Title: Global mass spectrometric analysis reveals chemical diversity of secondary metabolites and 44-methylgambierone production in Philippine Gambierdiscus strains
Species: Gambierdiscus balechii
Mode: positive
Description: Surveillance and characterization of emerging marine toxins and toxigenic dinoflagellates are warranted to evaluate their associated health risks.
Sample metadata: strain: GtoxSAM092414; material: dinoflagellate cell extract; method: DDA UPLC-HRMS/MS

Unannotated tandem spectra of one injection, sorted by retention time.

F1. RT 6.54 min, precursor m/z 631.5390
strong (>30%): 631.4905

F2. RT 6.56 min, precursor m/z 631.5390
strong (>30%): 631.4905

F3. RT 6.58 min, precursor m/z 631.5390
strong (>30%): 631.4905

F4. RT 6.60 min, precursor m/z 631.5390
strong (>30%): 631.4905

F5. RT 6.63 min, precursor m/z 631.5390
strong (>30%): 631.4905

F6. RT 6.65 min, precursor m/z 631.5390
strong (>30%): 631.4905

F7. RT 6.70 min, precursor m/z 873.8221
strong (>30%): 871.7350

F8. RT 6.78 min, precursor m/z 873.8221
strong (>30%): 871.7350

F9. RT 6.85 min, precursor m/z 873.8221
strong (>30%): 871.7410

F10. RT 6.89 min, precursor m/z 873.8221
strong (>30%): 871.7410

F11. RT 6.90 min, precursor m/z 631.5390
strong (>30%): 319.2310

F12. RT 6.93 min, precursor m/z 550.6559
strong (>30%): 239.2373 313.1805

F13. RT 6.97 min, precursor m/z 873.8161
strong (>30%): 871.7229

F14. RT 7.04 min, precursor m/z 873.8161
strong (>30%): 871.7289

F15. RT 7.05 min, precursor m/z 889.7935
strong (>30%): 889.6655
weak (<5%): 888.7137

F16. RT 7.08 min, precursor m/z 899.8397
strong (>30%): 897.7641

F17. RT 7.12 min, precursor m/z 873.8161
strong (>30%): 871.7289

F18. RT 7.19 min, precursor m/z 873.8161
strong (>30%): 871.7289

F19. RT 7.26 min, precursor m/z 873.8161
strong (>30%): 871.7229

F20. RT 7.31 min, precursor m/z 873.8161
strong (>30%): 871.7410

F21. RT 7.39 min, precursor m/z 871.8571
strong (>30%): 524.4836

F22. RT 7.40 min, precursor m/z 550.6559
strong (>30%): 239.2341

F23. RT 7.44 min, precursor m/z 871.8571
strong (>30%): 871.7350
medium (5-30%): 870.7264

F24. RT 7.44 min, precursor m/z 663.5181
strong (>30%): 551.3311 607.3945
medium (5-30%): 495.2689 552.3357 608.3933
weak (<5%): 496.2712 609.3980

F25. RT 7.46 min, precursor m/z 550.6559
strong (>30%): 495.2689
medium (5-30%): 239.2373 439.2052 496.2666

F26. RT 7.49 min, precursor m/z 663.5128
strong (>30%): 551.3311 607.3945
medium (5-30%): 495.2689 552.3357 608.3983
weak (<5%): 496.2758 609.3980

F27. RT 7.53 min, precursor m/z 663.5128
strong (>30%): 551.3311 607.3945 608.3983
medium (5-30%): 495.2689 552.3357
weak (<5%): 496.2712 609.3980

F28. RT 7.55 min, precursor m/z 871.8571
strong (>30%): 871.7350
medium (5-30%): 870.7264
weak (<5%): 871.5900

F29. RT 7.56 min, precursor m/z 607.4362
strong (>30%): 495.2689 551.3311
medium (5-30%): 496.2666 552.3309
weak (<5%): 439.2009 553.3363

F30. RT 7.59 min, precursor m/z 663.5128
strong (>30%): 551.3311 607.3945 608.3983
medium (5-30%): 495.2689 552.3357
weak (<5%): 496.2712 609.3980
